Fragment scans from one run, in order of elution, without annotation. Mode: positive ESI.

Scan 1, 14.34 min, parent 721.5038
```
- 148.9957 (16)
- 167.0071 (5)
- 226.9535 (8)
- 383.1428 (4)
- 439.1874 (5)
- 575.5017 (27)
- 576.5180 (7)
- 597.4742 (8)
- 607.3920 (5)
- 685.3549 (5)
- 685.4347 (100)
- 686.4384 (17)
- 719.4678 (6)
- 721.5072 (44)
```

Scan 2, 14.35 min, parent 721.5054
```
- 106.9496 (6)
- 148.9971 (40)
- 158.9660 (9)
- 167.0052 (6)
- 183.0469 (7)
- 184.8883 (7)
- 213.0157 (7)
- 216.9215 (15)
- 226.9464 (22)
- 276.9458 (6)
- 322.9661 (6)
- 387.9557 (6)
- 418.8216 (7)
- 420.8778 (9)
- 447.8942 (7)
- 482.8424 (6)
- 495.2689 (8)
- 551.3227 (11)
- 573.4885 (12)
- 575.4489 (9)
- 575.4969 (42)
- 576.5183 (13)
- 597.4213 (8)
- 597.4604 (9)
- 597.4893 (12)
- 597.5400 (8)
- 598.4843 (13)
- 607.3923 (12)
- 663.4376 (7)
- 684.2683 (9)
- 685.3596 (6)
- 685.4373 (100)
- 713.4212 (7)
- 719.4516 (8)
- 719.8580 (7)
- 721.5117 (54)
```

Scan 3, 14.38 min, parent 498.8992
```
- 90.9767 (54)
- 101.0536 (5)
- 107.9673 (9)
- 156.0428 (6)
- 158.9178 (11)
- 158.9633 (20)
- 184.8867 (16)
- 189.0501 (8)
- 221.0812 (8)
- 226.9230 (8)
- 226.9519 (100)
- 229.0808 (8)
- 240.9819 (9)
- 253.1507 (8)
- 268.0449 (7)
- 276.9464 (7)
- 291.9955 (7)
- 294.9448 (7)
- 296.8558 (8)
- 306.8991 (9)
- 329.9729 (9)
- 342.9902 (8)
- 362.9256 (38)
- 363.0081 (6)
- 369.9909 (6)
- 381.2761 (8)
- 386.8138 (7)
- 388.8425 (16)
- 429.0262 (12)
- 430.9071 (17)
- 430.9592 (7)
- 432.9713 (10)
- 456.0552 (8)
- 485.0495 (7)
- 496.5479 (6)
- 497.2761 (11)
```

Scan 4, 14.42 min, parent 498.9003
```
- 90.9746 (19)
- 107.9667 (4)
- 134.9986 (4)
- 158.9655 (14)
- 182.8838 (5)
- 226.8925 (5)
- 226.9510 (100)
- 227.2472 (4)
- 243.9380 (7)
- 283.2339 (4)
- 285.7827 (5)
- 295.1732 (7)
- 327.8470 (5)
- 362.8702 (6)
- 362.9244 (17)
- 398.7902 (6)
- 430.9094 (9)
- 437.0163 (4)
```

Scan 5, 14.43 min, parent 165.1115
```
- 83.0596 (34)
- 110.0831 (25)
- 118.9651 (20)
- 119.9730 (14)
- 123.0889 (19)
- 124.0634 (13)
- 124.0854 (100)
- 124.1098 (21)
- 125.0851 (24)
- 125.1108 (24)
- 148.0807 (14)
- 149.0818 (17)
```

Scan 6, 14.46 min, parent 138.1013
```
- 80.9347 (4)
- 138.1019 (100)
```

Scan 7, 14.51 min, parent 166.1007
```
- 121.0789 (6)
- 122.0728 (9)
- 123.0898 (7)
- 124.0656 (8)
- 124.0869 (17)
- 125.0854 (28)
- 125.1190 (12)
- 148.0869 (26)
- 149.0809 (12)
- 150.0804 (9)
- 166.0986 (100)
```

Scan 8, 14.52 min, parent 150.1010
```
- 80.9478 (38)
- 82.9459 (28)
- 117.0590 (8)
- 124.0488 (11)
- 127.0492 (13)
- 127.8601 (7)
- 133.0752 (8)
- 134.0826 (12)
- 150.1019 (100)
```

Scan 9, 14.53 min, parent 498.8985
```
- 80.9459 (9)
- 90.9772 (46)
- 132.9923 (6)
- 134.0711 (6)
- 144.0766 (7)
- 158.9623 (84)
- 182.8989 (5)
- 184.8895 (27)
- 214.0709 (7)
- 224.9433 (8)
- 226.8514 (8)
- 226.9513 (100)
- 227.9601 (7)
- 230.2500 (4)
- 245.1350 (5)
- 245.8512 (5)
- 252.8775 (7)
- 265.9556 (5)
- 269.1552 (7)
- 294.9024 (5)
- 302.8604 (5)
- 311.8575 (4)
- 326.8748 (7)
- 328.9171 (7)
- 342.8971 (7)
- 346.7844 (6)
- 362.8577 (8)
- 362.9281 (27)
- 363.0168 (6)
- 363.8494 (4)
- 388.8423 (4)
- 430.9113 (8)
- 449.9586 (5)
- 491.3112 (5)
- 495.5604 (8)
- 496.5057 (5)
```

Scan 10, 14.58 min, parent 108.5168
```
- 80.0454 (58)
- 98.9491 (100)
```

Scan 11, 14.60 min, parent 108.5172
```
- 92.0463 (100)
- 108.5152 (50)
```

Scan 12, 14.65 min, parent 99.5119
```
- 78.9972 (5)
- 88.0044 (36)
- 96.9860 (4)
- 97.0090 (100)
- 98.0072 (8)
```

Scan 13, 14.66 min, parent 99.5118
```
- 78.9986 (10)
- 87.0041 (8)
- 88.0026 (29)
- 88.9996 (7)
- 96.0088 (8)
- 97.0087 (100)
- 98.0066 (12)
```

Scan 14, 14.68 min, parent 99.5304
```
- 83.9163 (5)
- 87.0023 (23)
- 88.0024 (40)
- 88.0214 (6)
- 90.9447 (8)
- 97.0084 (100)
- 98.0071 (16)
```

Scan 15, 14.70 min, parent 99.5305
```
- 74.9374 (6)
- 77.9988 (5)
- 87.0029 (96)
- 88.0056 (34)
- 88.0215 (10)
- 88.0345 (8)
- 89.0034 (8)
- 90.9533 (8)
- 93.0024 (5)
- 96.0085 (100)
- 97.0088 (91)
- 97.0281 (36)
- 98.0058 (21)
```

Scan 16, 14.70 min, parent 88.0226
```
- 86.0041 (31)
- 86.5046 (100)
```

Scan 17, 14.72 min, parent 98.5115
```
- 86.0064 (4)
- 87.0035 (85)
- 96.0083 (100)
- 97.0108 (5)
```

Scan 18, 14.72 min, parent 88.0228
```
- 77.9995 (27)
- 86.0063 (100)
```

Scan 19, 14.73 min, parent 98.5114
```
- 86.0048 (6)
- 87.0037 (100)
- 95.0109 (5)
- 96.0085 (87)
```

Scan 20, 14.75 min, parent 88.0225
```
- 77.9976 (78)
- 86.0060 (100)
- 88.0223 (36)
```

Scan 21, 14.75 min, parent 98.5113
```
- 77.9969 (4)
- 87.0032 (86)
- 90.9480 (4)
- 95.0109 (7)
- 96.0086 (100)
- 97.0089 (6)
```

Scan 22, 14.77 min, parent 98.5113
```
- 77.9980 (5)
- 86.0054 (5)
- 87.0037 (100)
- 95.0104 (5)
- 96.0088 (70)
```

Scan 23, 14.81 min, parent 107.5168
```
- 76.9990 (15)
- 86.0065 (57)
- 88.9517 (19)
- 90.9459 (10)
- 94.0123 (14)
- 95.0100 (100)
- 95.0302 (15)
- 96.0117 (26)
- 97.0081 (18)
- 98.0139 (29)
- 99.0021 (11)
- 103.9976 (13)
```

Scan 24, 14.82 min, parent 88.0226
```
- 77.9958 (32)
- 86.0063 (100)
```

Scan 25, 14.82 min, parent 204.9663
```
- 74.9525 (9)
- 84.9672 (11)
- 105.0346 (9)
- 108.9574 (12)
- 114.9691 (9)
- 115.9374 (13)
- 126.9639 (11)
- 135.9280 (10)
- 139.9880 (12)
- 146.9724 (9)
- 148.9936 (11)
- 151.0415 (12)
- 158.0053 (13)
- 160.0165 (36)
- 168.0076 (9)
- 169.0208 (10)
- 171.0245 (17)
- 171.9778 (9)
- 172.0238 (66)
- 176.1516 (11)
- 177.0480 (12)
- 181.0200 (12)
- 181.9495 (15)
- 182.0563 (16)
- 185.0659 (14)
- 186.9610 (11)
- 188.0514 (8)
- 188.0718 (12)
- 188.9732 (11)
- 192.0373 (100)
- 193.0543 (17)
- 194.9814 (14)
- 204.9665 (20)
```

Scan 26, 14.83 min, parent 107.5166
```
- 78.9959 (14)
- 86.0053 (100)
- 87.0052 (37)
- 90.9477 (19)
- 95.0111 (100)
- 97.0053 (11)
- 98.0142 (18)
```

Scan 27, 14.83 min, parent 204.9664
```
- 114.9428 (12)
- 118.9448 (11)
- 131.9701 (21)
- 139.9906 (26)
- 142.9922 (12)
- 143.9745 (12)
- 145.9284 (13)
- 146.9619 (29)
- 158.0070 (15)
- 158.9510 (11)
- 160.0165 (48)
- 160.0498 (16)
- 161.0130 (12)
- 168.0591 (15)
- 169.0221 (38)
- 170.0382 (14)
- 171.0430 (12)
- 172.0267 (99)
- 176.9714 (13)
- 178.1287 (17)
- 180.9769 (12)
- 181.0284 (14)
- 181.9475 (13)
- 183.0340 (21)
- 185.0625 (18)
- 186.0689 (21)
- 186.9451 (13)
- 188.0451 (17)
- 192.0380 (100)
- 193.0394 (23)
- 194.9874 (12)
- 203.1857 (15)
```

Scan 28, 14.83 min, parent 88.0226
```
- 78.0009 (66)
- 86.0056 (100)
```

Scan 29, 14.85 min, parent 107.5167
```
- 77.0015 (41)
- 79.9264 (14)
- 86.0062 (100)
- 87.0006 (18)
- 87.0253 (18)
- 89.9630 (15)
- 95.0112 (18)
- 96.0118 (16)
- 98.0023 (19)
- 100.1154 (19)
- 105.0247 (17)
```

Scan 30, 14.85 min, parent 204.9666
```
- 74.9498 (11)
- 97.9676 (9)
- 99.9643 (10)
- 108.9582 (29)
- 130.9721 (14)
- 137.9852 (10)
- 139.9845 (14)
- 145.9360 (11)
- 146.9680 (11)
- 149.9943 (12)
- 156.9491 (11)
- 158.9458 (11)
- 159.1606 (13)
- 159.9657 (25)
- 160.0139 (43)
- 160.0547 (19)
- 163.9385 (21)
- 169.0199 (18)
- 169.0539 (11)
- 170.0294 (13)
- 172.0265 (100)
- 178.1240 (13)
- 178.8862 (9)
- 180.9886 (17)
- 181.0347 (10)
- 181.9497 (21)
- 185.0605 (39)
- 191.0514 (10)
- 191.9979 (15)
- 192.0358 (83)
- 193.0057 (11)
- 193.0581 (13)
- 196.9464 (11)
- 198.9365 (12)
- 199.0379 (11)
- 202.0568 (11)
```

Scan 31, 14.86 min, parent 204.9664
```
- 114.9693 (6)
- 118.9424 (5)
- 125.0236 (4)
- 128.9486 (11)
- 131.9749 (7)
- 149.9906 (5)
- 158.0089 (5)
- 160.0178 (17)
- 163.9386 (8)
- 169.0219 (11)
- 172.0250 (46)
- 176.0442 (4)
- 176.9799 (4)
- 177.9659 (6)
- 180.9331 (4)
- 181.0213 (4)
- 181.9505 (9)
- 182.0515 (6)
- 183.0313 (7)
- 185.0650 (12)
- 186.9545 (12)
- 192.0387 (100)
- 193.0565 (11)
- 201.0686 (4)
- 204.9629 (7)
```

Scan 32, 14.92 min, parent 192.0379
```
- 106.9948 (33)
- 113.9613 (30)
- 122.9666 (74)
- 124.9937 (58)
- 126.9681 (27)
- 146.9791 (27)
- 149.9386 (42)
- 151.0334 (32)
- 152.9374 (36)
- 158.9660 (42)
- 160.0136 (100)
- 160.1751 (64)
- 168.0233 (41)
- 168.9221 (29)
- 169.0170 (38)
- 169.9459 (27)
- 170.0417 (33)
- 172.0272 (45)
- 178.9451 (33)
- 179.0363 (30)
- 181.0328 (39)
- 183.0081 (41)
- 185.0587 (73)
- 186.9392 (27)
- 192.0347 (86)
```

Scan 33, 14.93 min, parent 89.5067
```
- 77.9989 (4)
- 87.0035 (100)
```

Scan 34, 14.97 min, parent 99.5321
```
- 77.9984 (10)
- 82.9918 (4)
- 86.0067 (6)
- 87.0042 (100)
- 90.9478 (13)
- 95.0112 (10)
- 96.0088 (96)
- 97.0106 (7)
```

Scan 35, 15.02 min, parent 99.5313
```
- 86.0061 (13)
- 87.0036 (100)
- 88.0036 (4)
- 90.9467 (11)
- 96.0086 (56)
- 97.0075 (7)
- 98.0050 (11)
```

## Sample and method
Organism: Citrus sinensis
MS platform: maXis 4G
Preparation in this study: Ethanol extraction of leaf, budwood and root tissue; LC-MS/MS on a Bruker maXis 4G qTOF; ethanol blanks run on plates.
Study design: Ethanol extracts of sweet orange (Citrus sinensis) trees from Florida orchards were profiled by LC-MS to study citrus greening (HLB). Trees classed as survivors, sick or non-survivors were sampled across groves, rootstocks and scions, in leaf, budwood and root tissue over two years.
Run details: material: Roots; disease rating: 3; genotype: rootstock 897 (Cleo x Flying Dragon Trifoliate); strain: Ruby Red scion; setting: orchard grove; extract: ethanol; health: Non-Survivor
Study: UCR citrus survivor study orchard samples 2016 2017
